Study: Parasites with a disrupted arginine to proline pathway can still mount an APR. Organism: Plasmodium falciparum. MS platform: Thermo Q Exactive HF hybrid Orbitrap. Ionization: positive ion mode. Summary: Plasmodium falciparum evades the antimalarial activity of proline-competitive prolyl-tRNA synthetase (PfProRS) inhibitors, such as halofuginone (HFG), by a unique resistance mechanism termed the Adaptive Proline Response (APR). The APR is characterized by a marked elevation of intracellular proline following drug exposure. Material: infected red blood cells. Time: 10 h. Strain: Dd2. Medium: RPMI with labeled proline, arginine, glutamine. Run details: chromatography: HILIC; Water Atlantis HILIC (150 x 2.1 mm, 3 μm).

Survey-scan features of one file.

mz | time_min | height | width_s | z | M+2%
107.085 | 1.99 | 1.5e6 | 4 | - | -
186.221 | 1.99 | 1.2e6 | 8 | - | -
163.075 | 1.99 | 9.4e5 | 3 | - | -
239.127 | 1.99 | 7.1e5 | 4 | - | -
397.200 | 1.99 | 1.8e6 | 3 | - | -
103.801 | 1.99 | 1.1e6 | 3 | - | -
103.802 | 1.99 | 1.1e6 | 3 | - | -
637.623 | 1.99 | 9.6e5 | 2 | 1 | 11
133.065 | 1.99 | 7.2e5 | 7 | - | -
108.058 | 1.99 | 5.7e5 | 3 | - | -
108.059 | 1.99 | 5.1e5 | 3 | - | -
536.503 | 1.99 | 3.8e5 | 4 | 1 | -
295.117 | 2.00 | 1.9e6 | 3 | 1 | -
488.300 | 2.00 | 7.4e5 | 3 | 1 | -
100.075 | 2.01 | 3.6e6 | 10 | - | -
91.054 | 2.01 | 1.3e6 | 3 | 1 | -
125.090 | 2.01 | 1.6e6 | 5 | - | -
462.275 | 2.01 | 1.4e6 | 4 | - | -
74.096 | 2.01 | 1.1e6 | 3 | - | -
398.203 | 2.01 | 4.5e5 | 3 | - | -
611.248 | 2.01 | 3.8e5 | 7 | - | -
450.232 | 2.01 | 3.7e5 | 4 | - | -
387.192 | 2.02 | 3.2e6 | 4 | 1 | -
380.190 | 2.02 | 7.9e5 | 3 | 1 | -
247.226 | 2.03 | 9.3e5 | 3 | - | -
226.180 | 2.03 | 9.2e5 | 4 | 1 | -
74.096 | 2.04 | 1.1e6 | 5 | - | -
385.146 | 2.04 | 6.6e5 | 4 | - | -
290.159 | 2.04 | 4.3e5 | 5 | - | -
269.128 | 2.04 | 9.7e5 | 8 | - | -
420.346 | 2.04 | 4.8e5 | 3 | 1 | -
443.205 | 2.04 | 4.4e5 | 3 | 1 | -
192.138 | 2.06 | 2.4e6 | 3 | 1 | -
223.976 | 2.06 | 9.7e5 | 4 | - | -
284.294 | 2.06 | 9.1e5 | 3 | 1 | -
100.075 | 2.06 | 3.2e6 | 15 | - | -
390.312 | 2.06 | 4.7e5 | 3 | - | -
256.118 | 2.07 | 9.0e5 | 2 | 1 | -
446.216 | 2.07 | 3.6e6 | 2 | 1 | 4
429.190 | 2.07 | 3.2e6 | 3 | 1 | 4
